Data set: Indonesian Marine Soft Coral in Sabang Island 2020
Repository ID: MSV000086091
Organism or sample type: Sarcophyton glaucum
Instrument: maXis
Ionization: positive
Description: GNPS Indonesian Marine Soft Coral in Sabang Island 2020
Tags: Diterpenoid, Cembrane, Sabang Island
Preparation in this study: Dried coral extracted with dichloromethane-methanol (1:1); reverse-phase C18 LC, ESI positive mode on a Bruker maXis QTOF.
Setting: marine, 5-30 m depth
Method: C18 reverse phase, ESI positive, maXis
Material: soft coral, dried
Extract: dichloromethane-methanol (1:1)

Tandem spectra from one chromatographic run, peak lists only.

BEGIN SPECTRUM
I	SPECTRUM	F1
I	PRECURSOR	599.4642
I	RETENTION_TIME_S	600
Product m/z;I
599.464;100
597.449;43
596.435;19
345.224;2
344.217;6
343.214;23
342.198;1
341.197;8
340.186;7
339.182;4
END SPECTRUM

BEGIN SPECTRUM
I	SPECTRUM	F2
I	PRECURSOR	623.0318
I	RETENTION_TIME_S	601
Product m/z;I
623.032;100
621.446;4
558.014;23
541.004;7
540.004;79
477.985;27
475.990;15
457.980;6
455.982;15
415.965;10
413.969;10
393.963;16
351.948;7
331.943;11
289.931;6
END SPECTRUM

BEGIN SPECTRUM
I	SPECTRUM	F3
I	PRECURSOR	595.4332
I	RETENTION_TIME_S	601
Product m/z;I
595.433;100
593.680;2
593.417;13
592.671;4
592.445;6
581.444;1
577.423;1
555.460;1
553.455;2
535.401;1
367.211;1
343.213;7
342.199;2
341.197;7
340.185;5
339.223;3
339.182;27
337.202;1
337.170;1
310.305;1
293.121;1
280.251;1
201.111;1
133.071;1
121.069;1
107.053;1
93.036;1
END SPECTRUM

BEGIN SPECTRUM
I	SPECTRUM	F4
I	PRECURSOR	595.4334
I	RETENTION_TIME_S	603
Product m/z;I
595.432;100
593.683;2
593.448;13
592.674;2
592.442;17
579.427;2
557.399;1
556.511;1
555.468;1
355.213;1
343.213;6
343.177;1
342.201;1
341.197;7
340.188;2
339.184;13
338.169;1
337.204;1
337.163;1
323.190;1
310.297;1
282.261;1
281.254;2
280.248;1
276.242;1
274.239;1
189.140;1
181.060;1
179.155;1
175.086;1
161.108;1
149.106;1
135.087;1
123.012;1
105.039;1
96.054;1
END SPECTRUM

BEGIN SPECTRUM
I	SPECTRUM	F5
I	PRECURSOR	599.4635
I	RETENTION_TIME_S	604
Product m/z;I
599.464;76
597.445;80
596.436;100
595.433;4
345.231;3
343.212;9
341.198;14
340.187;4
339.181;3
END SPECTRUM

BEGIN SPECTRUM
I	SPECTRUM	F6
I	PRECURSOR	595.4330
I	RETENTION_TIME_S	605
Product m/z;I
595.433;100
593.674;1
593.442;2
592.672;1
592.440;1
343.214;1
341.197;2
340.186;1
339.182;4
337.167;2
END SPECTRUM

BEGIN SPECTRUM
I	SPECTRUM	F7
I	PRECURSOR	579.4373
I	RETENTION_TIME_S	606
Product m/z;I
579.438;100
577.422;16
577.282;1
576.463;1
576.415;1
341.200;1
327.218;2
327.179;1
326.207;2
325.199;4
324.189;5
323.186;20
322.175;1
321.168;3
267.195;1
201.143;1
175.128;1
175.088;1
173.109;1
161.107;1
157.075;1
147.092;1
145.074;1
135.090;1
133.073;1
121.072;1
119.057;1
107.055;1
105.038;1
95.052;1
95.017;1
END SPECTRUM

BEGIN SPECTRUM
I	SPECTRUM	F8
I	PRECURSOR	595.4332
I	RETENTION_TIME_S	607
Product m/z;I
595.433;100
593.676;1
593.450;3
593.306;1
592.674;2
592.520;1
592.442;2
577.424;1
357.186;1
343.213;2
342.199;1
341.196;5
340.185;1
339.182;6
338.176;1
337.163;2
310.299;1
307.138;1
279.140;1
179.081;1
159.092;1
107.054;1
105.040;1
END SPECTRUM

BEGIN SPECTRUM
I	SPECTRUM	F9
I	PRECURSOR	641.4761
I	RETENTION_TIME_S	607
Product m/z;I
641.475;100
639.540;4
639.460;42
638.536;12
638.450;3
583.462;4
582.457;8
581.454;19
580.441;5
579.436;9
520.511;6
519.491;2
518.489;8
502.493;7
500.482;6
422.287;2
421.289;3
403.239;4
387.235;3
386.228;12
385.227;47
384.216;2
383.212;10
358.235;4
357.230;28
341.235;11
326.207;2
325.203;5
323.208;2
323.184;2
280.250;4
264.254;5
263.243;1
262.237;4
149.109;2
81.035;1
END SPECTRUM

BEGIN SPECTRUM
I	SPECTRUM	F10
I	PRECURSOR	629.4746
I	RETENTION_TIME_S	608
Product m/z;I
629.474;100
627.538;30
627.459;57
627.291;2
626.531;54
626.393;2
611.486;3
571.460;4
570.456;16
569.450;31
567.434;5
375.292;3
375.217;4
374.227;4
373.225;16
372.217;10
371.282;3
371.210;25
370.260;4
370.198;3
357.202;2
355.060;3
343.213;4
342.202;3
341.200;6
325.202;5
323.196;2
321.313;4
311.210;7
297.195;5
195.153;3
151.085;3
122.068;3
121.035;3
109.070;4
84.994;3
END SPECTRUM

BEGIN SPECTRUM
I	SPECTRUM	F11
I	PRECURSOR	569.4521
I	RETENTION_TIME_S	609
Product m/z;I
569.453;100
567.628;1
567.436;10
567.271;1
566.618;2
566.431;1
341.201;1
317.160;1
315.215;2
315.177;1
314.205;4
313.201;9
313.162;1
312.221;1
311.186;2
304.231;1
299.184;1
287.148;1
286.223;5
282.261;1
280.249;1
265.089;1
264.255;1
220.122;1
201.145;1
195.095;1
191.119;1
187.015;4
181.061;1
179.044;1
161.108;1
145.074;2
123.089;1
123.015;1
121.074;1
104.076;1
END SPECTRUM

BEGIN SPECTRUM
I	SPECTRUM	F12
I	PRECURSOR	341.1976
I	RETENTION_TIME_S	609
Product m/z;I
341.198;100
339.181;31
323.339;5
298.326;6
255.105;5
185.109;6
115.936;5
105.040;7
95.019;5
END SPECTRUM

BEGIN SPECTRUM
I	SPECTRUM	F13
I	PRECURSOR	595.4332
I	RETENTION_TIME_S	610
Product m/z;I
595.433;100
593.676;1
593.450;9
593.283;1
592.684;2
592.445;8
577.419;1
537.425;1
473.356;1
400.318;1
344.217;1
343.211;4
342.198;1
341.199;10
340.185;4
339.182;20
337.198;1
337.169;2
324.189;1
323.184;1
283.189;1
281.174;1
133.072;1
121.071;1
109.072;1
97.033;1
END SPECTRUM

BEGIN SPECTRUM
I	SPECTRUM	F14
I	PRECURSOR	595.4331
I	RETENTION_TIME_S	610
Product m/z;I
595.433;100
593.678;1
593.450;5
592.673;1
592.442;8
537.424;1
343.212;4
342.204;2
341.197;9
340.222;1
340.185;4
339.182;22
337.204;1
337.166;1
163.087;1
159.093;1
145.076;1
107.056;1
105.039;1
END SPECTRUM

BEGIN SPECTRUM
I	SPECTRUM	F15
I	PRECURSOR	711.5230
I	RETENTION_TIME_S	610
Product m/z;I
709.535;7
708.520;4
576.496;4
379.311;6
352.311;3
334.200;25
333.195;100
315.182;3
302.169;6
301.167;30
283.155;8
273.170;9
273.136;3
255.159;3
205.103;5
203.088;9
191.086;5
177.068;8
165.067;17
163.051;9
151.049;8
END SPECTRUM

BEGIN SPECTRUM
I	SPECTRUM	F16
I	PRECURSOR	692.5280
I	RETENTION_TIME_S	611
Product m/z;I
692.528;100
690.531;5
690.396;1
689.532;5
637.478;2
631.530;1
631.477;1
630.538;7
629.530;11
629.463;1
628.530;25
612.538;1
558.501;1
557.491;1
471.412;1
448.331;1
440.293;2
439.299;7
438.296;28
437.287;1
407.247;1
389.257;1
381.231;4
376.305;2
375.300;3
374.293;13
361.255;1
293.122;2
277.202;2
177.140;1
166.060;2
152.045;1
135.089;1
124.006;1
121.070;1
95.057;1
END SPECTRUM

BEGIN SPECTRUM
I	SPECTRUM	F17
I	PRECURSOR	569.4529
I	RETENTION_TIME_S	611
Product m/z;I
569.451;100
567.435;57
567.389;11
567.304;8
566.605;5
566.470;5
566.425;7
511.407;8
315.220;12
315.182;15
314.161;5
313.201;34
313.163;16
311.181;15
304.236;8
291.184;5
286.226;28
283.269;7
282.268;5
267.102;5
265.253;5
264.251;7
239.163;5
204.123;7
203.123;6
187.016;6
175.124;6
169.076;7
161.109;12
157.074;10
149.106;6
133.074;7
121.074;9
105.037;8
95.054;5
81.035;5
END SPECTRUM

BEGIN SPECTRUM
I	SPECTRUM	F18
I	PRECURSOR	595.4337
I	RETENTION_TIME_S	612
Product m/z;I
595.432;100
593.679;2
593.449;15
592.675;2
592.525;2
592.443;11
579.457;1
578.462;2
571.460;1
539.441;1
355.213;2
344.219;2
343.214;12
342.203;7
341.199;33
340.225;2
340.187;6
339.183;36
337.206;2
337.165;2
323.191;2
299.189;2
223.074;2
199.125;1
177.105;1
163.125;1
159.091;2
151.082;1
149.070;2
135.090;2
133.074;3
123.088;1
119.058;1
109.070;1
105.039;1
93.037;2
END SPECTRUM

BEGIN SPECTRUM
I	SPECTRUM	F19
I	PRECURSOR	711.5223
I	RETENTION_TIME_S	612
Product m/z;I
709.532;6
708.564;4
379.313;4
335.198;3
334.199;17
333.195;100
315.184;3
302.172;5
301.166;25
283.154;8
273.170;8
255.160;4
205.103;7
203.086;13
191.086;4
177.069;7
165.068;19
163.051;13
151.050;6
END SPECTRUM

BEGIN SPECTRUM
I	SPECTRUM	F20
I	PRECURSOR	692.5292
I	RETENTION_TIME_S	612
Product m/z;I
692.530;100
690.540;15
690.396;2
689.533;24
677.507;3
632.551;2
631.540;2
630.542;7
629.533;17
628.525;32
625.489;3
579.441;2
559.489;2
558.482;19
440.296;4
439.296;10
438.294;38
392.309;2
381.224;2
376.302;4
375.301;5
374.294;15
367.219;2
326.218;2
325.201;2
293.126;2
277.167;3
186.126;2
177.135;2
175.127;3
149.109;3
135.086;3
128.115;3
124.055;2
109.069;4
81.036;2
END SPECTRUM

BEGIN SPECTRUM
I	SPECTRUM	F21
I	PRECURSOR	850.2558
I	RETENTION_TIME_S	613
Product m/z;I
848.732;4
668.607;4
667.602;6
579.434;5
446.112;5
445.115;9
431.082;5
430.083;9
429.082;22
415.031;5
373.084;8
372.092;13
371.093;33
361.016;7
360.020;9
359.019;36
358.057;5
357.058;18
356.059;36
355.060;100
341.008;8
301.047;8
300.049;10
299.049;30
297.068;7
285.997;5
284.995;18
282.039;4
281.037;6
266.989;4
225.026;6
224.047;5
223.044;24
184.050;8
167.032;4
149.020;6
END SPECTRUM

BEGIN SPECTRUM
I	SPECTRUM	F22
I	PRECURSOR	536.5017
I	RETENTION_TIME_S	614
Product m/z;I
518.488;3
281.253;4
280.249;17
263.241;20
262.237;100
256.247;4
250.236;7
END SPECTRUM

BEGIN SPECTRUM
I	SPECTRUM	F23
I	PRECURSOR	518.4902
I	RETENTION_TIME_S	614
Product m/z;I
281.251;5
280.248;20
263.240;21
262.237;100
250.237;10
94.033;4
END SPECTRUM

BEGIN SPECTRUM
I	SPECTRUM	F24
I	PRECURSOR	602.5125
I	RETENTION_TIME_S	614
Product m/z;I
600.464;45
599.540;10
599.459;100
539.440;5
348.216;5
347.246;5
347.207;9
345.228;15
344.220;9
343.212;28
301.204;15
299.188;5
284.199;4
283.190;9
231.120;11
203.123;5
201.112;5
191.120;5
189.109;6
185.110;5
177.106;5
175.127;4
175.088;11
169.077;5
161.072;7
159.090;10
157.077;6
151.089;4
147.092;7
145.075;6
135.087;5
133.073;5
121.073;4
119.056;6
109.034;7
95.018;5
END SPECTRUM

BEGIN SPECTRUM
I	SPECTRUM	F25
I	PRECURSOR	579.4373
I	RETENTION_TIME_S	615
Product m/z;I
579.437;100
577.422;2
326.207;1
325.200;2
324.190;3
323.186;12
321.172;1
133.074;1
95.016;1
END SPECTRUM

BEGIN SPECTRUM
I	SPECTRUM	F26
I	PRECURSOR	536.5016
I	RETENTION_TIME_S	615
Product m/z;I
281.252;3
280.249;16
263.241;22
262.237;100
256.247;3
250.237;8
END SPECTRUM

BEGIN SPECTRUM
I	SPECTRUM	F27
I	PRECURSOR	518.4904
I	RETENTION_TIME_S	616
Product m/z;I
515.402;8
515.361;7
515.282;4
502.488;5
449.210;4
359.176;3
299.045;4
281.054;4
280.250;30
264.248;4
263.240;27
262.238;100
262.174;4
261.164;4
256.249;10
250.238;8
233.132;4
193.173;4
175.123;7
147.091;6
119.052;4
109.069;5
95.053;5
93.036;4
91.021;5
END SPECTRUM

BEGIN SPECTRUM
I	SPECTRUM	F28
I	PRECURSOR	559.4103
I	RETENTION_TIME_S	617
Product m/z;I
559.411;100
557.451;27
556.444;11
320.247;9
308.191;8
307.190;28
305.231;18
304.220;7
303.217;30
302.236;5
301.203;10
285.206;7
283.193;7
275.182;8
187.127;4
185.109;4
175.122;4
173.109;13
163.088;4
161.110;5
159.092;6
157.076;6
149.071;11
147.089;7
135.089;4
133.075;9
131.059;6
122.067;8
121.071;6
119.058;9
109.069;5
107.055;6
105.039;9
95.054;6
95.017;13
93.037;5
END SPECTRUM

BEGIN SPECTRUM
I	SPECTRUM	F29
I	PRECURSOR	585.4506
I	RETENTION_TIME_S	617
Product m/z;I
585.449;61
583.468;100
582.455;8
327.218;5
END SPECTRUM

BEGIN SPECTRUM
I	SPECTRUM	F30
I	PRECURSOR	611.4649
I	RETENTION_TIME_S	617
Product m/z;I
611.464;45
609.453;9
608.667;5
357.225;8
356.218;25
355.214;100
353.198;3
END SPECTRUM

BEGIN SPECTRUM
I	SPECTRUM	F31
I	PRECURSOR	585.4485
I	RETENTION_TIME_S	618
Product m/z;I
585.448;100
583.467;25
582.454;5
329.232;1
329.195;1
327.216;2
326.204;1
325.202;1
END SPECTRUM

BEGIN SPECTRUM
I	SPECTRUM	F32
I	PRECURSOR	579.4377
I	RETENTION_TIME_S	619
Product m/z;I
579.437;100
577.479;1
577.421;6
576.463;1
327.215;2
325.201;4
324.189;3
323.187;15
322.194;1
321.168;2
301.203;1
175.090;1
173.110;1
159.091;1
149.107;1
147.091;1
145.073;1
135.090;1
133.073;1
121.073;1
109.070;1
105.038;1
95.053;1
END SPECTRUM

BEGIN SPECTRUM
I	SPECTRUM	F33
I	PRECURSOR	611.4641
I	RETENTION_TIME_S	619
Product m/z;I
611.462;73
609.676;4
609.450;19
608.671;10
608.441;4
551.443;6
357.227;12
356.218;24
355.215;100
353.200;8
END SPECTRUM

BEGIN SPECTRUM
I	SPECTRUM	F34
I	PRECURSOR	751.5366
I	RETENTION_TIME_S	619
Product m/z;I
751.537;100
749.523;1
748.561;1
709.507;1
612.545;1
611.534;2
581.452;1
499.312;1
498.310;4
497.307;15
496.296;2
495.288;7
393.292;1
392.283;5
383.359;1
362.267;4
361.264;19
313.262;2
311.252;1
307.287;3
294.302;2
269.211;1
243.068;1
239.221;1
203.160;3
184.051;2
171.095;1
147.091;1
135.089;1
133.073;1
123.089;1
121.072;2
119.058;1
117.040;1
105.038;1
95.054;1
END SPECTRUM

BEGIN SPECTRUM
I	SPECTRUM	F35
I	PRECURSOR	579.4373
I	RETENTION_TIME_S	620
Product m/z;I
579.437;100
577.423;2
327.215;1
325.202;2
324.189;2
323.187;10
159.092;1
119.056;1
END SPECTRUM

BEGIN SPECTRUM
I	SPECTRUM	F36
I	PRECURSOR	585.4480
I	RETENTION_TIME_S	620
Product m/z;I
585.449;93
583.466;100
582.452;49
329.198;5
327.216;17
326.207;7
325.197;5
314.179;4
189.144;3
131.057;3
END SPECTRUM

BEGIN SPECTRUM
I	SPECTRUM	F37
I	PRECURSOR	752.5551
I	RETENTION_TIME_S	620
Product m/z;I
750.582;5
749.562;6
613.567;3
612.552;8
611.545;6
497.299;18
495.291;13
393.285;6
392.285;41
375.242;3
371.242;4
362.265;28
361.265;100
330.273;4
321.301;4
308.297;5
307.285;17
294.302;17
287.220;5
269.211;8
204.161;4
203.158;9
201.142;4
185.111;5
161.108;4
157.077;5
133.075;6
131.059;3
123.088;3
121.073;5
119.055;7
109.071;5
105.040;5
93.035;5
85.067;5
81.035;6
END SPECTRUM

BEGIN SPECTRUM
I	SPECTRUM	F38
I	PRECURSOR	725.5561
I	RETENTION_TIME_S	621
Product m/z;I
725.557;100
723.565;6
722.562;10
686.445;1
685.443;2
593.511;4
579.439;2
471.317;2
470.312;7
469.310;32
337.260;2
178.084;1
132.074;2
104.077;3
END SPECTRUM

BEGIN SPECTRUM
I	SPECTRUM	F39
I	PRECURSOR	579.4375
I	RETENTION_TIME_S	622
Product m/z;I
579.437;100
577.422;1
325.203;1
324.188;2
323.186;9
135.089;1
END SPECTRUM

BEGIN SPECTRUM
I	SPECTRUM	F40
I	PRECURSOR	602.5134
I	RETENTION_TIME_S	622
Product m/z;I
600.469;53
599.463;100
347.211;3
346.239;4
345.198;7
344.218;9
343.213;18
302.227;4
301.206;6
283.189;5
265.179;5
209.114;5
199.129;6
195.094;4
187.128;4
185.110;6
183.091;5
179.119;4
178.108;3
169.080;5
159.091;12
157.077;5
149.072;4
145.074;7
143.057;4
133.073;7
131.057;4
121.072;4
119.055;6
107.054;3
105.039;5
END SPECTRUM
